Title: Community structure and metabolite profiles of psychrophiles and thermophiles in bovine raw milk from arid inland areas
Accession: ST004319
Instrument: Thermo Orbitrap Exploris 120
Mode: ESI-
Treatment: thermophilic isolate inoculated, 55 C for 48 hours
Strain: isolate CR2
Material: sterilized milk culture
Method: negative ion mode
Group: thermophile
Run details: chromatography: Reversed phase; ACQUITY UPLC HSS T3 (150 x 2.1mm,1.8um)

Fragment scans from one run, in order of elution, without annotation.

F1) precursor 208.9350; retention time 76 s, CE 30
49.0329 839
73.5956 860
91.0560 999
112.0979 774
152.3080 839
171.6991 907

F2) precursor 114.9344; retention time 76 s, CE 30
44.8714 81
53.0163 68
54.4127 65
71.0143 135
109.3655 79
114.9344 999

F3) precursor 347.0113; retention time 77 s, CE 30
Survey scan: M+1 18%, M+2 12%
58.5182 736
67.0814 682
73.7315 692
108.6683 721
172.8880 788
173.0458 999

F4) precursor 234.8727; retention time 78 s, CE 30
65.2299 214
86.4887 218
88.0109 279
117.1782 216
124.2490 231
213.5249 219
234.8740 999

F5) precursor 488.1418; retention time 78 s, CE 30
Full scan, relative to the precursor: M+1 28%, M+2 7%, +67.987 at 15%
98.2935 226
100.1577 232
106.6015 242
162.0198 999
250.8826 235
413.8064 239

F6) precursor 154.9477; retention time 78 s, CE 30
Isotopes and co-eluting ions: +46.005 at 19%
45.3457 324
48.2911 286
56.7829 298
74.2864 331
86.8074 315
111.0206 856
143.2009 344
154.9479 999

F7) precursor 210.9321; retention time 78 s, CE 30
57.9270 999
58.5877 790
68.5841 871
80.5175 896
118.3612 841

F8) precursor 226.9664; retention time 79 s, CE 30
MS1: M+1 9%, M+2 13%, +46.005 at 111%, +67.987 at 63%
86.6921 450
99.4070 485
109.8062 486
130.9843 661
158.9792 999
199.6473 452

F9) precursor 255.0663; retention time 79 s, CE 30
104.1604 733
119.0505 999
123.2657 772
126.3657 725

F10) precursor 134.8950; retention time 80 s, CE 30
45.7475 54
134.8950 999

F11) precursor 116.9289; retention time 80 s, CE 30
73.0298 16
99.9260 21
116.9289 999

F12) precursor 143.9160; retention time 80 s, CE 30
99.9261 999
143.9161 342

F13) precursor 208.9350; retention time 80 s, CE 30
51.3050 846
61.1920 847
86.3914 845
89.1721 868
108.1010 999
123.5796 973

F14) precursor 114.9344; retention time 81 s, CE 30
51.9317 73
65.9600 77
68.9918 73
114.9345 999

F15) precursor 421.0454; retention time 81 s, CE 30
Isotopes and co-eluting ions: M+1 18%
162.9247 264
221.8194 279
251.0557 491
281.0675 999

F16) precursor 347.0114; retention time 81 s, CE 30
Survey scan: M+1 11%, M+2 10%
55.6881 280
61.8773 272
64.7521 283
65.3249 260
67.3428 232
70.6361 273
128.6256 231
173.0461 999

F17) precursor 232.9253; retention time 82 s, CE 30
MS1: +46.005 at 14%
55.8714 432
134.3878 443
148.3056 480
192.7422 458
232.9245 999

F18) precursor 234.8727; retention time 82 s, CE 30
73.3818 26
76.5145 26
84.4606 27
94.9194 33
164.6296 24
234.8728 999

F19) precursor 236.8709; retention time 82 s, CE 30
63.0221 313
117.1573 280
123.8610 309
218.8594 312
236.8718 999

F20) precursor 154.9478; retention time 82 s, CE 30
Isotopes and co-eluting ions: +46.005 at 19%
43.3623 255
88.2535 250
96.7843 248
104.4323 243
111.0206 563
149.5811 245
154.9478 999

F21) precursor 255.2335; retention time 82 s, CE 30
67.0498 268
76.0952 287
119.0509 440
135.0089 378
182.8340 353
255.2354 999

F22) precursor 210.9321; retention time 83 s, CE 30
85.7121 857
109.9815 813
119.7962 879
122.3208 954
167.7282 999

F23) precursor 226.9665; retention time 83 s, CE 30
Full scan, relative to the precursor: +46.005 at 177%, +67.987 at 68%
75.9235 893
87.3134 880
96.1942 980
132.8698 919
135.8102 963
192.3694 999

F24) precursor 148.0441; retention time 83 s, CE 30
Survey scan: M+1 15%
46.9963 999
75.0456 432
94.2344 612
141.3423 481

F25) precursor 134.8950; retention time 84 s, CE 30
54.1540 63
60.3254 58
68.9935 64
76.8157 53
134.8953 999

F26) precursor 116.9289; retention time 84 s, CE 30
73.0298 16
99.9261 27
116.9289 999

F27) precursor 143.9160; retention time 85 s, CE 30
58.9511 111
99.9260 999
111.4709 98
143.9161 396

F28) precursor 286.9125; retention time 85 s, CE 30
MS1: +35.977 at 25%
56.0228 432
68.4943 369
79.0560 429
146.6442 422
232.9259 999

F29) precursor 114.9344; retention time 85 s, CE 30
48.5273 72
52.7138 82
71.0142 152
81.1693 69
94.6654 74
114.9344 999

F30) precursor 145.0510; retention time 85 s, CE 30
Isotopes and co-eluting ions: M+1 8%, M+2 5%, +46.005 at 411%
42.3794 383
145.0509 999
